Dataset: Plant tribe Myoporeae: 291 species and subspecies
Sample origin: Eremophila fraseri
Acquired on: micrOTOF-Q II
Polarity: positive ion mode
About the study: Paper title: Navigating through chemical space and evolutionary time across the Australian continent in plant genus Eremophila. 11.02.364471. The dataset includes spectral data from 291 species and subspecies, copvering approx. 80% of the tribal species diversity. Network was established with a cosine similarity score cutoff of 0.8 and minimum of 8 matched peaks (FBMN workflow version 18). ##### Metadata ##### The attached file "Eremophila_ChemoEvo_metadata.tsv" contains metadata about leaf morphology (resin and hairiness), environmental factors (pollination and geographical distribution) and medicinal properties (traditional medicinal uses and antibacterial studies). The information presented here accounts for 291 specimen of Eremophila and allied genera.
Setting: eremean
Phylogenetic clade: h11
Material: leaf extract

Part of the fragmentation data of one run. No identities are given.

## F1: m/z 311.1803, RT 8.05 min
{"Mz": [91.0564, 93.0730, 105.0667, 109.0996, 113.0836, 117.0364, 119.0854, 129.0529, 133.1001, 135.0511, 136.0537, 137.1088, 142.0753, 145.0284, 145.0987, 146.0998, 147.1145, 147.1391, 151.1132, 163.0396, 163.1463, 164.0448, 165.0420, 171.1201, 174.1061, 187.1545, 189.1235, 191.1044, 191.1424, 199.1156, 215.1391, 217.1057, 229.1625, 234.1823, 275.1618],
 "h": [44, 73, 82, 55, 43, 66, 74, 48, 158, 166, 42, 49, 43, 149, 143, 50, 50, 46, 66, 1000, 43, 359, 55, 112, 51, 63, 66, 86, 70, 58, 52, 75, 46, 46, 49]}

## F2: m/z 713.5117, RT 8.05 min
{"Mz": [303.2307, 304.2337, 319.2278, 321.2405, 322.2466, 337.2360, 339.2530, 340.2557, 357.2651],
 "h": [262, 111, 46, 1000, 264, 55, 202, 76, 51]}

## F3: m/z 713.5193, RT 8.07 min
{"Mz": [301.2130, 303.2334, 304.2533, 319.2257, 320.2257, 321.2415, 322.2450, 337.2354, 338.2584, 339.2494, 340.2536],
 "h": [43, 235, 40, 98, 43, 1000, 177, 45, 66, 190, 58]}

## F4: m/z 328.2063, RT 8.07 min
{"Mz": [105.0733, 107.0840, 109.1011, 119.0867, 120.0878, 123.1175, 127.1119, 133.0997, 141.0891, 145.1017, 151.1162, 157.1044, 169.0985, 171.1156, 173.0947, 173.1277, 175.1131, 187.1466, 189.1267, 191.1430, 197.1370, 199.1078, 205.1584, 211.1456, 215.1417, 216.1455, 217.1215, 229.1601, 233.1546, 237.1105, 239.1407, 257.1549, 275.1648, 276.1733, 293.1720, 294.1799],
 "h": [125, 250, 321, 470, 171, 385, 132, 562, 132, 533, 183, 222, 190, 520, 349, 200, 141, 575, 147, 167, 143, 147, 145, 162, 1000, 198, 241, 354, 533, 161, 203, 426, 655, 135, 290, 127]}

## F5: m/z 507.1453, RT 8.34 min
{"Mz": [345.0983, 346.0988, 507.1511],
 "h": [1000, 131, 104]}

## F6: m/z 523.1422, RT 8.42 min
{"Mz": [177.0557, 211.1716, 361.0909, 362.0971, 523.1429],
 "h": [125, 62, 1000, 199, 652]}

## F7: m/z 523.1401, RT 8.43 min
{"Mz": [177.0559, 361.0899, 362.0964, 523.1445],
 "h": [137, 1000, 207, 664]}

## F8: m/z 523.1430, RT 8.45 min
{"Mz": [177.0553, 361.0928, 362.0984, 523.1417],
 "h": [135, 1000, 240, 687]}

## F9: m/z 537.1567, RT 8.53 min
{"Mz": [375.1040, 376.1093, 377.1168, 537.1639],
 "h": [1000, 212, 49, 104]}

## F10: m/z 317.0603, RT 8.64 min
{"Mz": [81.0689, 84.0938, 95.0844, 105.0890, 107.0848, 109.0973, 111.0448, 121.0659, 121.1064, 131.0823, 132.0834, 133.1055, 137.1110, 145.0986, 147.1209, 149.0991, 151.0793, 160.1174, 161.1292, 163.1097, 177.1292, 199.1582, 209.1288, 274.0656, 285.0369, 299.2126, 302.0390, 303.0442, 304.0464, 317.0644],
 "h": [87, 66, 46, 53, 123, 56, 45, 94, 53, 45, 49, 60, 86, 46, 46, 75, 58, 48, 70, 75, 50, 62, 47, 76, 49, 64, 1000, 245, 56, 447]}

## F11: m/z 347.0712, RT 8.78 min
{"Mz": [111.0791, 133.1012, 163.0589, 165.1270, 203.1299, 285.0271, 286.0871, 289.0413, 297.0463, 298.0440, 302.0444, 304.0410, 314.0349, 314.1140, 315.0404, 317.0279, 331.0461, 332.0515, 332.1911, 333.0677, 347.0754],
 "h": [51, 60, 65, 56, 56, 46, 48, 130, 95, 51, 46, 41, 362, 56, 147, 190, 324, 422, 43, 122, 1000]}

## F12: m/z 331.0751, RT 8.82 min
{"Mz": [71.0475, 93.0683, 107.0824, 109.1045, 121.1041, 125.1122, 137.0585, 149.1344, 191.1442, 217.1102, 301.0337, 316.0587, 317.0610, 317.1818],
 "h": [108, 131, 119, 121, 102, 123, 104, 121, 104, 112, 114, 1000, 143, 110]}

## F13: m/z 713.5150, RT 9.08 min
{"Mz": [275.2473, 285.2236, 303.2308, 304.2345, 321.2426, 322.2499, 339.2538],
 "h": [44, 53, 1000, 239, 672, 138, 81]}

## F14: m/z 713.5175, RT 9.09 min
{"Mz": [285.2214, 303.2306, 304.2358, 305.2391, 319.2196, 321.2415, 322.2468, 337.2278, 339.2484],
 "h": [117, 1000, 163, 50, 53, 793, 221, 65, 153]}

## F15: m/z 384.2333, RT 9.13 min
{"Mz": [93.0713, 95.0837, 99.0422, 107.0862, 109.0970, 119.0849, 121.0652, 121.0989, 123.1165, 135.0846, 139.1145, 145.1036, 147.1165, 151.1118, 163.0763, 163.1124, 169.1219, 171.1164, 177.0910, 185.1309, 187.1124, 191.0667, 205.1272, 223.1368, 227.1571, 229.1247, 249.1639, 267.1771, 285.1855, 295.1619, 303.1989, 313.1786, 315.1964, 329.1793, 331.1868, 349.2076],
 "h": [160, 123, 109, 634, 105, 117, 107, 114, 1000, 134, 181, 156, 131, 466, 172, 129, 472, 114, 100, 206, 185, 105, 128, 157, 100, 102, 157, 181, 300, 111, 238, 336, 165, 225, 393, 139]}

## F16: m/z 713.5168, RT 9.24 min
{"Mz": [257.2247, 285.2257, 303.2312, 304.2373, 321.2421, 322.2435, 339.2547, 340.2528],
 "h": [49, 73, 1000, 258, 800, 193, 104, 48]}

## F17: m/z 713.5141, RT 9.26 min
{"Mz": [285.2220, 303.2311, 304.2362, 321.2421, 322.2437, 339.2532],
 "h": [76, 1000, 235, 685, 137, 107]}

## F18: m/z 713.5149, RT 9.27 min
{"Mz": [285.2206, 303.2316, 304.2348, 321.2428, 322.2421, 339.2534],
 "h": [71, 1000, 193, 697, 131, 134]}

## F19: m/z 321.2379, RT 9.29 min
{"Mz": [67.0524, 81.0714, 83.0844, 93.0691, 95.0853, 97.1032, 105.0688, 107.0865, 109.0636, 109.1015, 111.0802, 119.0859, 121.1021, 123.1147, 133.1019, 135.1171, 137.0972, 145.1008, 147.1145, 149.0942, 149.1305, 151.1107, 159.1194, 161.1344, 163.1125, 173.1288, 175.1478, 179.1061, 187.1469, 201.1613, 215.1417, 257.2249, 267.2170, 285.2180, 303.2332, 304.2378],
 "h": [290, 508, 305, 514, 1000, 214, 336, 748, 219, 668, 207, 341, 907, 500, 391, 944, 607, 362, 579, 304, 365, 431, 334, 810, 207, 286, 288, 274, 321, 303, 187, 214, 267, 242, 654, 198]}

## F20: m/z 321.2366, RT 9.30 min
{"Mz": [67.0546, 69.0683, 81.0701, 83.0868, 93.0704, 95.0856, 96.0875, 97.0998, 105.0693, 107.0857, 109.1026, 119.0856, 121.1019, 123.0816, 123.1181, 133.1024, 135.1169, 137.0979, 137.1300, 145.1007, 147.1171, 149.0970, 149.1318, 151.1120, 157.0996, 159.1138, 161.1351, 163.1110, 165.1239, 175.1469, 179.1038, 187.1492, 201.1635, 257.2268, 267.2099, 303.2325],
 "h": [174, 203, 642, 215, 594, 1000, 195, 200, 299, 954, 818, 429, 608, 251, 327, 339, 623, 363, 228, 215, 492, 432, 336, 357, 199, 418, 685, 176, 273, 206, 396, 404, 293, 197, 350, 664]}

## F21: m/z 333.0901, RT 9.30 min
{"Mz": [107.0848, 119.0835, 133.0683, 135.0427, 136.0141, 151.0694, 163.0372, 182.0194, 183.0282, 197.0455, 198.0526, 333.0938],
 "h": [69, 59, 40, 52, 56, 44, 188, 67, 42, 1000, 103, 90]}

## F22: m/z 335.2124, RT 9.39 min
{"Mz": [79.0536, 81.0739, 91.0516, 93.0702, 95.0527, 95.0859, 105.0653, 107.0873, 109.0645, 109.1037, 119.0868, 121.1052, 123.0811, 123.1174, 125.0953, 133.0640, 133.0987, 135.0395, 135.1155, 137.0258, 137.0947, 147.1091, 159.1143, 163.0389, 163.1105, 171.1435, 173.1290, 175.1148, 182.0159, 187.1087, 195.1300, 197.0456, 198.0498, 205.1247, 273.2640, 299.1942],
 "h": [67, 86, 79, 113, 75, 180, 92, 152, 93, 124, 108, 154, 95, 70, 103, 83, 86, 67, 69, 71, 73, 116, 71, 161, 115, 96, 85, 104, 190, 74, 83, 1000, 352, 129, 68, 72]}

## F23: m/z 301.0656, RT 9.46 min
{"Mz": [69.0768, 93.0691, 95.0846, 101.0907, 107.0839, 109.0992, 119.0823, 121.1028, 123.0787, 123.1195, 131.0982, 133.1008, 134.1090, 143.0807, 145.0977, 147.1155, 157.0984, 159.1180, 161.1235, 163.1052, 167.0882, 173.1280, 185.1451, 189.0875, 199.1894, 200.1559, 201.1139, 201.1526, 201.2151, 213.1600, 258.0579, 286.0450, 286.1334, 287.0557, 288.0654],
 "h": [120, 179, 137, 101, 237, 244, 106, 127, 88, 132, 132, 83, 81, 120, 98, 135, 174, 234, 128, 106, 150, 109, 115, 102, 106, 93, 83, 93, 114, 146, 245, 1000, 128, 193, 109]}

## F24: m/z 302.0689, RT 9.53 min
{"Mz": [79.0509, 83.0843, 93.0704, 95.0850, 97.0625, 105.0750, 106.0866, 107.0850, 109.1001, 119.0852, 121.1017, 123.1149, 133.1002, 135.1109, 145.1046, 147.1184, 157.1050, 159.1181, 185.1251, 258.0535, 259.0758, 286.0472, 287.0533, 302.0705],
 "h": [51, 51, 70, 91, 44, 82, 47, 198, 59, 87, 76, 55, 106, 56, 95, 43, 46, 103, 58, 146, 47, 1000, 131, 176]}

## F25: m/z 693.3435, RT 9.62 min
{"Mz": [91.0639, 119.0849, 123.1160, 135.0840, 135.1142, 149.1338, 159.1147, 161.1312, 167.1012, 177.0525, 177.1257, 195.0997, 199.1481, 217.1616, 255.2125, 257.2170, 265.1950, 271.2109, 273.2259, 274.2208, 283.2029, 284.2094, 301.2161, 302.2216, 317.1937, 319.2254, 320.2218, 337.2384, 445.2469, 445.3201, 463.2708, 464.2841, 481.2838, 482.2792, 657.3394],
 "h": [45, 56, 102, 151, 73, 77, 53, 44, 71, 82, 89, 72, 63, 54, 121, 52, 153, 44, 109, 49, 414, 161, 1000, 218, 41, 236, 47, 114, 103, 56, 93, 43, 246, 98, 43]}

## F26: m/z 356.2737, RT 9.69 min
{"Mz": [81.0692, 83.0836, 93.0730, 95.0861, 107.0863, 109.1020, 119.0817, 121.1008, 123.1130, 133.1033, 135.1167, 137.0945, 145.1022, 147.0787, 147.1126, 149.1302, 161.1320, 163.1475, 165.0922, 173.1336, 179.1042, 179.1547, 187.1492, 189.1329, 193.1566, 199.1568, 201.1609, 207.1454, 217.1533, 225.1641, 233.1534, 257.2274, 267.2067, 285.2225, 303.2314, 304.2377],
 "h": [294, 132, 127, 311, 220, 267, 121, 249, 116, 215, 270, 335, 226, 114, 188, 188, 423, 128, 204, 122, 108, 163, 173, 121, 128, 166, 146, 136, 133, 114, 167, 200, 154, 214, 1000, 146]}

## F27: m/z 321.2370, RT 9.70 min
{"Mz": [67.0536, 69.0707, 81.0693, 83.0868, 93.0700, 95.0845, 105.0697, 107.0858, 109.1005, 119.0839, 121.1018, 123.0809, 123.1172, 125.0936, 131.0829, 133.1001, 135.1173, 137.0960, 145.1013, 147.1170, 149.0930, 149.1312, 151.1092, 159.1174, 161.1320, 163.1106, 163.1449, 173.1302, 175.1486, 179.1440, 201.1649, 207.1367, 257.2237, 267.2080, 285.2281, 303.2299],
 "h": [219, 184, 690, 199, 463, 1000, 207, 565, 645, 436, 643, 193, 303, 168, 161, 328, 491, 373, 297, 464, 187, 370, 172, 360, 608, 196, 168, 200, 281, 179, 201, 193, 249, 177, 263, 714]}

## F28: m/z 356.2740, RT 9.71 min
{"Mz": [69.0715, 81.0671, 93.0687, 95.0844, 107.0881, 109.1019, 119.0851, 121.1026, 123.1164, 133.0990, 135.1159, 137.0943, 145.1008, 147.1196, 149.1292, 159.1186, 161.1328, 165.0967, 173.1338, 175.1080, 175.1464, 179.1043, 179.1410, 187.1482, 201.1646, 203.1439, 207.1371, 211.1359, 233.1528, 247.1866, 257.2296, 267.2134, 275.2322, 285.2242, 303.2310, 304.2311],
 "h": [148, 253, 214, 381, 240, 184, 141, 380, 233, 291, 233, 166, 155, 190, 197, 281, 281, 160, 112, 102, 282, 269, 280, 132, 229, 101, 158, 101, 130, 115, 213, 167, 109, 302, 1000, 308]}

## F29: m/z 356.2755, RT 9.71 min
{"Mz": [81.0682, 95.0842, 97.0991, 105.0710, 107.0852, 109.1021, 119.0844, 121.1008, 123.1157, 133.0993, 135.1183, 137.0946, 145.1003, 147.1147, 149.0939, 149.1320, 151.1176, 161.1325, 163.1472, 165.0904, 173.1296, 175.1149, 175.1478, 179.1415, 193.1167, 207.1345, 225.1536, 229.1637, 233.1595, 247.1688, 257.2301, 267.2053, 285.2261, 303.2298, 304.2320, 321.2407],
 "h": [168, 305, 120, 131, 171, 141, 131, 269, 148, 264, 198, 316, 107, 134, 101, 291, 184, 290, 123, 115, 148, 118, 130, 184, 101, 168, 108, 118, 115, 116, 237, 218, 189, 1000, 137, 137]}

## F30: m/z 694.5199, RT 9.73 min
{"Mz": [303.2333, 321.2415, 322.2443, 339.2542, 356.2812, 357.2800],
 "h": [118, 1000, 235, 126, 184, 40]}

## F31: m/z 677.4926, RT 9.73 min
{"Mz": [85.0277, 147.0430, 149.1383, 159.1290, 165.0907, 166.0927, 177.0787, 193.1199, 237.1372, 275.2299, 285.2219, 303.2356, 304.2360, 317.2270, 321.2409, 322.2522, 323.2401, 335.2125, 339.2617],
 "h": [44, 44, 61, 42, 215, 44, 43, 52, 45, 55, 94, 233, 76, 69, 1000, 182, 97, 135, 41]}

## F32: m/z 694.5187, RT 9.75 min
{"Mz": [181.1722, 302.2125, 303.2294, 317.2471, 319.2258, 321.2420, 322.2458, 323.2432, 335.2277, 337.2377, 339.2553, 340.4185, 354.2271, 356.2776, 356.3308, 481.2783, 544.2452],
 "h": [47, 45, 148, 51, 53, 1000, 246, 90, 52, 56, 132, 44, 44, 106, 59, 41, 41]}

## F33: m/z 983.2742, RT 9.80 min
{"Mz": [325.0941, 361.0904, 362.0996, 507.1417, 513.1353, 514.1315, 596.5965, 837.2256, 837.5634, 838.2324, 839.2300, 983.2753],
 "h": [65, 1000, 194, 54, 120, 123, 65, 985, 49, 667, 226, 113]}

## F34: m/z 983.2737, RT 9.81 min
{"Mz": [163.0351, 361.0897, 362.0951, 513.1400, 513.2188, 837.2232, 838.2294, 839.2213, 839.3857],
 "h": [64, 997, 173, 81, 48, 1000, 458, 108, 49]}

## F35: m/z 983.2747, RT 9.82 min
{"Mz": [163.0357, 361.0886, 362.1043, 513.1143, 675.1945, 704.3419, 783.2704, 789.4033, 837.2225, 838.2145, 839.2151, 839.3757, 983.2831],
 "h": [64, 1000, 185, 89, 52, 64, 75, 81, 981, 412, 119, 62, 112]}

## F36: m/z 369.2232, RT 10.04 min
{"Mz": [67.0533, 81.0703, 93.0710, 95.0843, 107.0849, 108.0899, 109.1029, 119.0875, 121.0972, 123.0785, 123.1171, 124.1200, 127.1135, 135.0762, 135.1163, 137.1012, 139.0778, 139.1245, 147.1150, 151.1139, 163.0741, 165.0937, 169.1206, 181.1234, 185.1280, 206.0743, 213.1530, 257.1495, 273.2104, 287.1988, 297.1958, 299.1953, 301.2225, 315.2020, 315.2466, 335.2284],
 "h": [75, 86, 116, 147, 865, 83, 213, 176, 118, 101, 1000, 91, 71, 78, 85, 99, 94, 124, 112, 247, 72, 78, 422, 113, 72, 85, 76, 103, 109, 75, 111, 72, 86, 142, 89, 99]}

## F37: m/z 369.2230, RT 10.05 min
{"Mz": [81.0680, 91.0536, 93.0706, 95.0867, 99.0459, 105.0716, 107.0853, 109.0629, 109.1048, 119.0922, 121.1046, 123.0880, 123.1159, 124.1269, 127.1097, 133.1015, 147.1240, 151.1112, 165.0930, 165.1307, 169.1210, 171.1302, 175.2054, 185.1293, 191.1439, 193.0810, 205.1211, 259.1690, 269.1854, 271.2037, 279.1758, 287.1992, 297.1851, 315.1909, 317.2018, 335.2283],
 "h": [93, 41, 128, 58, 42, 54, 881, 44, 102, 68, 82, 51, 1000, 47, 41, 88, 45, 310, 58, 45, 394, 58, 41, 41, 57, 45, 74, 44, 57, 57, 60, 67, 99, 41, 84, 83]}

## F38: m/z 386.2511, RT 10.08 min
{"Mz": [81.0664, 93.0719, 107.0858, 108.0882, 109.0989, 119.0835, 123.1172, 124.1182, 133.1020, 134.0956, 151.1118, 152.1110, 169.1235, 170.1290, 287.2032, 297.1845, 315.1873, 333.2227],
 "h": [41, 72, 398, 64, 89, 53, 1000, 118, 122, 47, 279, 49, 623, 75, 65, 117, 60, 66]}

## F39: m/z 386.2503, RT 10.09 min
{"Mz": [69.0680, 81.0729, 93.0708, 107.0857, 109.0616, 109.1038, 119.0881, 123.1169, 124.1205, 133.1104, 137.0984, 149.1190, 151.1104, 152.1160, 159.1095, 163.0919, 165.0898, 169.1227, 170.1253, 193.1063, 202.1892, 247.1760, 257.1461, 269.1900, 270.1813, 279.1705, 287.2024, 297.1852, 315.1984, 333.2061],
 "h": [45, 53, 64, 544, 42, 107, 111, 1000, 130, 80, 49, 46, 472, 58, 67, 48, 49, 669, 49, 42, 44, 41, 49, 70, 51, 45, 88, 42, 215, 85]}

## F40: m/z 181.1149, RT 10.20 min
{"Mz": [67.0521, 69.0316, 69.0724, 71.0521, 77.0364, 79.0542, 81.0727, 83.0552, 85.0650, 91.0556, 93.0703, 95.0857, 96.0871, 97.0658, 105.0697, 106.0803, 107.0856, 111.0433, 111.0804, 113.9783, 117.0656, 119.0601, 119.0909, 121.0648, 121.0999, 122.1126, 130.0760, 133.1067, 135.0829, 135.1168, 140.0778, 145.1025, 148.0877, 163.1127],
 "h": [187, 84, 118, 62, 189, 268, 119, 48, 50, 368, 749, 395, 45, 105, 298, 67, 1000, 122, 88, 45, 114, 63, 143, 269, 496, 51, 111, 51, 59, 718, 46, 244, 46, 336]}
